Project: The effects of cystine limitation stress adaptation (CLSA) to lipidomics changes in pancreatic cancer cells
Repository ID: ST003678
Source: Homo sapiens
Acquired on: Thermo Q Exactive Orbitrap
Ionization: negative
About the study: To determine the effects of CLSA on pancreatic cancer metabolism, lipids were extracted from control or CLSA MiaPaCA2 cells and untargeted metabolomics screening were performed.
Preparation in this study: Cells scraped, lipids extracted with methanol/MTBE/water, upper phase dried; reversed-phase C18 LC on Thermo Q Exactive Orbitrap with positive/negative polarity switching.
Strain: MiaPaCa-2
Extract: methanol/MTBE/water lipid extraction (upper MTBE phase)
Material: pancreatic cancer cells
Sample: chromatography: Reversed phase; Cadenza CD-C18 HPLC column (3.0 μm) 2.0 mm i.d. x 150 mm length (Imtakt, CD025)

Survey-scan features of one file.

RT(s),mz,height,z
1367,869.6852,2.7e5,-
1367,675.6702,1.7e5,-
1367,359.1353,1.1e5,-
1367,255.0264,1.1e5,-
1367,1028.7317,9.1e4,-
1367,269.1032,8.3e4,-
1367,433.0124,6.8e4,-
1367,644.9628,6.4e4,-
1367,497.0245,6.4e4,-
1367,403.0216,6.1e4,-
1369,865.5878,2.9e5,1
1369,732.5590,2.5e5,1
1369,794.6123,2.0e5,-
1369,1161.7395,1.4e5,1
1369,333.0183,9.0e4,-
1369,150.0028,8.6e4,-
1369,503.2138,8.0e4,-
1369,319.0392,7.5e4,-
1369,539.7876,6.3e4,-
1369,275.1501,5.7e4,-
1369,447.0280,5.6e4,-
1373,810.6074,1.8e5,1
1373,790.5653,1.6e5,1
1373,852.5809,1.4e5,-
1373,394.9765,1.0e5,-
1373,291.1452,7.9e4,-
1373,226.9666,7.7e4,-
1373,167.0721,7.7e4,-
1373,212.9799,6.9e4,-
1373,151.0886,6.6e4,-
1373,277.0931,6.6e4,-
1373,415.1981,6.5e4,-
1373,465.0186,6.1e4,-
1373,301.1660,5.7e4,-
1373,353.0246,5.3e4,-
1373,594.9641,5.1e4,-
1376,768.5967,4.1e5,1
1376,369.0361,1.0e5,-
1376,487.0203,8.8e4,-
1376,159.1035,8.3e4,-
1376,165.0202,7.9e4,-
1376,437.2037,7.8e4,-
1376,674.6139,7.7e4,-
1376,155.0360,7.6e4,-
1376,219.0880,7.5e4,-
1376,371.1717,7.1e4,-
1376,216.0136,6.2e4,-
1376,577.2881,6.0e4,-
1376,287.0326,5.7e4,-
1376,311.2232,5.1e4,-
1376,159.0083,4.8e4,-
1379,805.6489,4.0e5,1
1379,209.0049,1.7e5,-
1379,176.9989,1.5e5,-
1379,954.6100,1.3e5,1
1379,305.0234,1.2e5,-
1379,894.6284,1.0e5,-
1379,253.1085,8.8e4,-
1379,225.1138,7.8e4,-
1379,255.1241,7.1e4,-
1379,351.0091,6.5e4,-
1379,835.6231,6.1e4,-
1379,489.1980,6.0e4,-
1382,976.7008,1.6e5,-
1382,472.8827,1.2e5,-
1382,213.0387,9.0e4,-
1382,419.1564,8.6e4,-
1382,271.1916,8.5e4,-
1382,375.2030,8.0e4,-
1382,187.1347,7.4e4,-
1382,149.0253,7.3e4,-
1382,833.6303,6.8e4,-
1382,473.0052,6.4e4,-
1382,349.1873,6.1e4,-
1382,141.0568,6.0e4,-
1382,346.1595,5.3e4,-
1385,936.6758,3.9e5,1
1385,276.0349,1.1e5,-
1385,826.5623,1.0e5,-
1385,391.0018,9.3e4,-
1385,824.5822,8.3e4,-
1385,205.0724,8.1e4,-
1385,429.1773,7.8e4,-
1385,225.0774,7.6e4,-
1385,535.2400,6.9e4,-
1385,535.2759,6.5e4,-
1385,162.0207,6.4e4,-
1385,494.9699,5.8e4,-
1388,796.5528,3.4e5,1
1388,928.5932,2.0e5,-
1388,652.5912,1.5e5,-
1388,213.1503,9.5e4,-
1388,371.0151,8.8e4,-
1388,186.1143,7.5e4,-
1388,219.1032,7.5e4,-
1388,744.9570,7.0e4,-
1388,405.2138,6.5e4,-
1391,696.6194,1.9e5,-
1391,931.6810,1.4e5,-
1391,962.6926,1.3e5,1
1391,311.9749,1.0e5,-
1391,217.1087,9.5e4,-
1391,321.1561,8.2e4,-
1391,401.0059,7.1e4,-
1395,806.6122,5.7e5,1
1395,856.6140,5.4e5,1
1395,1132.7694,2.2e5,1
1395,333.1559,2.0e5,-
1395,804.5811,1.9e5,-
1395,417.1773,1.7e5,-
1395,783.6150,1.6e5,-
1395,283.1916,1.5e5,-
1395,421.2087,1.5e5,-
1395,154.9752,1.4e5,-
1395,449.2036,1.3e5,-
1395,401.1823,1.2e5,-
1395,417.2137,1.2e5,-
1395,445.2086,1.1e5,-
1395,163.0522,1.1e5,-
1395,505.2657,1.0e5,-
1395,654.5665,9.8e4,-
1395,172.0988,9.4e4,-
1395,444.9733,8.8e4,-
1395,533.2605,8.6e4,-
1398,758.6019,4.5e5,1
1398,768.5970,3.2e5,-
1398,305.1245,3.0e5,-
1398,299.1140,2.3e5,-
1398,896.6798,1.8e5,-
1398,403.1616,1.7e5,-
1398,183.0670,1.7e5,-
1398,954.6486,1.6e5,-
1398,263.1137,1.5e5,-
1398,347.1717,1.4e5,-
1398,387.0266,1.4e5,-
1398,791.6655,1.3e5,-
1398,451.0393,1.1e5,-
1398,387.1665,1.0e5,-
1398,327.1453,9.5e4,-
1398,211.0983,9.4e4,-
1398,894.9500,8.9e4,-
1398,247.0010,5.1e4,-
1401,1204.7965,3.4e5,1
1401,626.5758,2.7e5,-
1401,866.5575,1.6e5,-
1401,928.6314,1.4e5,-
1401,232.9320,1.3e5,-
1401,379.1616,1.2e5,-
1401,394.9767,1.1e5,-
1401,431.2293,9.5e4,-
1401,517.2293,9.3e4,-
1401,505.2296,9.3e4,-
1401,307.1402,9.1e4,-
1401,844.9539,7.8e4,-
1401,433.0123,6.9e4,-
1401,174.0497,6.4e4,-
1405,361.1510,4.0e5,1
1405,144.0465,2.1e5,-
1405,431.1930,1.5e5,-
1405,335.1352,1.3e5,-
1405,241.1450,1.3e5,-
1405,593.2834,7.3e4,-
1405,353.0047,6.6e4,-
1408,912.6756,4.5e5,1
1408,319.1403,2.7e5,-
1408,271.1188,1.8e5,-
1408,289.0932,1.8e5,-
1408,146.0550,1.6e5,-
1408,459.2241,1.2e5,-
1408,489.2346,1.0e5,-
1408,375.1303,9.5e4,-
1408,451.1827,8.6e4,-
1408,553.2504,8.5e4,-
1408,393.1775,8.4e4,-
1411,938.6902,2.5e5,-
1411,373.1872,1.5e5,-
1411,169.0879,1.4e5,-
1411,461.2399,1.4e5,-
1411,519.2451,1.4e5,-
1411,389.1458,1.3e5,-
1411,473.2828,1.2e5,-
1411,313.1296,1.2e5,-
1411,481.2296,1.1e5,-
1415,655.5665,3.2e5,-
1415,946.6985,2.8e5,-
1415,830.5972,2.7e5,-
1415,359.1716,2.6e5,-
1415,152.0363,8.8e4,-
1415,255.1969,8.4e4,-
1417,144.0676,1.2e5,-
1417,385.1873,7.6e4,-
1418,1042.7473,5.0e5,1
1418,847.6531,2.7e5,-
1418,738.6286,2.4e5,-
1418,941.6438,2.1e5,-
1418,253.1449,1.4e5,-
1418,214.4235,8.8e4,-
1418,336.9933,6.5e4,-
1418,277.1295,6.1e4,-
1418,297.1347,5.5e4,-
1420,832.6475,3.8e5,1
1420,874.6727,2.7e5,1
1420,897.6849,1.8e5,-
1420,341.1610,6.1e4,-
1420,448.2276,5.7e4,-
1423,866.5953,3.0e5,1
1423,993.6571,2.7e5,-
1423,696.6195,1.9e5,-
1423,459.2242,1.3e5,-
1423,494.9699,1.1e5,-
1423,163.0410,1.0e5,-
1423,503.2504,8.5e4,-
1426,241.1086,2.6e5,-
1426,716.6237,2.1e5,-
1426,1290.8530,1.2e5,-
1426,305.1610,1.1e5,-
1426,1164.7586,1.0e5,-
1426,343.1766,8.7e4,-
1426,241.0722,8.5e4,-
1426,385.0113,7.5e4,-
1426,202.0810,6.8e4,-
1426,150.0569,6.2e4,-
1426,368.9994,6.2e4,-
1429,215.0930,5.0e5,-
1429,780.5966,3.1e5,-
1429,333.1196,2.1e5,-
1429,437.0236,1.1e5,-
1429,892.6105,1.1e5,-
1429,431.2295,1.1e5,-
1429,285.1346,1.0e5,-
1429,420.1965,9.4e4,-
1429,365.1823,8.0e4,-
1429,255.1241,7.5e4,-
1429,331.1767,6.7e4,-
1429,283.1553,5.9e4,-
1429,212.9798,5.5e4,-
1429,255.2334,5.5e4,-
1429,160.9771,5.2e4,-
1429,449.2399,5.2e4,-
1432,666.6068,4.8e5,1
1432,463.2192,3.1e5,1
1432,1181.8013,2.9e5,-
1432,389.1824,2.3e5,-
1432,990.6606,2.2e5,-
1432,742.5793,1.9e5,-
1432,283.1190,1.5e5,-
1432,158.0831,1.3e5,-
1432,477.1984,1.3e5,-
1432,263.1138,1.2e5,-
1432,357.1559,1.1e5,-
1432,437.2037,1.1e5,-
1432,423.1880,1.0e5,-
1432,301.0932,9.6e4,-
1432,577.2880,9.1e4,-
1432,535.2398,9.1e4,-
1432,199.1347,9.0e4,-
1432,362.1544,4.7e4,-
1436,844.6513,4.8e5,1
1436,1058.7013,4.6e5,-
1436,954.7329,3.8e5,-
1436,435.1880,3.7e5,-
1436,345.1560,3.5e5,-
1436,808.6705,3.2e5,-
1436,247.0826,3.1e5,-
1436,920.6801,2.7e5,-
1436,896.6830,2.5e5,-
1436,403.1981,2.5e5,-
1436,479.2141,2.5e5,-
1436,521.2606,2.1e5,-
1436,447.2243,2.1e5,-
1436,493.2297,2.0e5,-
1436,1189.7700,1.9e5,1
1436,476.8768,1.9e5,-
1436,449.2036,1.9e5,-
1436,477.2349,1.8e5,-
1436,405.1773,1.7e5,-
1436,537.2555,1.7e5,-
1436,197.0826,1.5e5,-
1436,373.1509,1.4e5,-
1436,329.1246,1.3e5,-
1436,387.1668,1.2e5,-
1436,433.1722,1.2e5,-
1436,421.2089,1.1e5,-
1436,301.1661,1.1e5,-
1436,287.1503,1.1e5,-
1436,744.5600,5.7e4,-
1436,605.2822,4.9e4,-
1436,805.5845,4.7e4,-
1436,844.9542,4.7e4,-
1439,419.1930,4.1e5,-
1439,407.1930,2.4e5,-
1439,377.1459,2.1e5,-
1439,243.1240,1.9e5,-
1439,431.1931,1.7e5,-
1439,433.2088,1.7e5,-
1439,335.1353,1.4e5,-
1439,491.2138,1.3e5,-
1439,321.1560,1.1e5,-
1439,321.1195,1.1e5,-
1439,519.2450,9.6e4,-
1439,151.0886,9.2e4,-
1439,429.1773,9.1e4,-
1439,489.1984,5.7e4,-
1439,331.1038,5.3e4,-
1439,247.0011,4.9e4,-
1442,259.1187,5.0e5,-
1442,375.1667,3.6e5,-
1442,692.6241,2.5e5,-
1442,840.5813,2.2e5,-
1442,919.6334,2.0e5,-
1442,858.6472,1.8e5,-
1442,318.1280,1.3e5,-
1442,245.0669,1.1e5,-
1442,269.1032,1.0e5,-
1442,213.1503,9.7e4,-
1442,505.2295,9.6e4,-
1442,375.2030,9.6e4,-
1442,385.1508,8.7e4,-
1442,190.0154,8.6e4,-
1442,489.2346,8.6e4,-
1442,243.1968,8.4e4,-
1442,497.0241,8.4e4,-
1442,447.0277,7.7e4,-
1442,495.2457,5.0e4,-
1446,1018.7467,6.1e5,1
1446,347.1353,2.3e5,-
1446,771.6375,2.2e5,-
1446,475.2192,1.9e5,-
1446,967.6417,1.8e5,-
1446,275.1138,1.7e5,-
1446,890.6708,1.4e5,-
1446,315.1089,1.4e5,-
1446,435.2239,9.6e4,-
1446,291.1088,8.3e4,-
1449,695.5988,6.1e5,1
1449,704.6241,4.4e5,1
1449,948.7170,2.3e5,1
1449,377.1823,9.3e4,-
1449,253.1085,8.4e4,-
1449,162.0206,7.9e4,-
1449,216.0964,7.6e4,-
1449,349.1872,6.7e4,-
1449,241.1814,6.2e4,-
1452,988.7085,2.3e5,-
1452,920.6420,1.5e5,-
1452,874.6586,1.3e5,1
1452,394.9765,1.2e5,-
1452,383.0151,7.4e4,-
1452,245.1397,6.2e4,-
1452,218.9891,5.3e4,-
1455,257.9394,3.9e5,-
1455,850.6392,2.6e5,1
1455,226.9954,2.1e5,-
1455,162.9833,1.7e5,-
1455,299.9196,1.6e5,-
1455,209.0049,1.6e5,-
1455,259.9362,1.2e5,-
1455,519.0270,7.5e4,-
1459,832.6269,5.6e5,1
1459,158.9795,4.8e5,1
1459,684.6197,3.8e5,-
1459,158.9764,3.0e5,-
1459,259.0012,2.8e5,-
1459,927.6845,2.7e5,-
1459,862.6396,2.3e5,-
1459,818.6331,2.2e5,-
1459,229.1085,2.1e5,-
1459,746.5726,2.0e5,1
1459,894.3761,2.0e5,-
1459,176.9988,1.7e5,-
1459,226.9667,1.4e5,-
1459,257.1398,1.3e5,-
1459,144.9244,1.3e5,-
1459,782.6540,1.2e5,-
1459,481.2297,1.1e5,-
1459,150.0028,9.6e4,-
1459,205.0724,8.9e4,-
1459,213.0161,8.8e4,-
1459,151.0410,8.5e4,-
1459,553.2503,8.1e4,-
1462,710.6346,4.0e5,1
1462,174.9569,3.8e5,-
1462,845.6546,3.6e5,-
1462,667.5542,2.8e5,-
1462,1099.7387,2.0e5,-
1462,215.0568,1.3e5,-
1462,866.5950,1.2e5,-
1462,509.2245,1.2e5,-
1462,178.9787,1.0e5,-
1462,189.0413,1.0e5,-
1462,204.9738,1.0e5,-
1462,894.9502,8.9e4,-
1462,332.9224,8.5e4,-
1462,141.0568,8.3e4,-
1462,565.2518,7.8e4,-
1465,844.6512,3.9e5,-
1465,316.9484,3.4e5,-
1465,770.6123,1.0e5,-
1465,335.0142,7.7e4,-
1465,415.0216,6.3e4,-
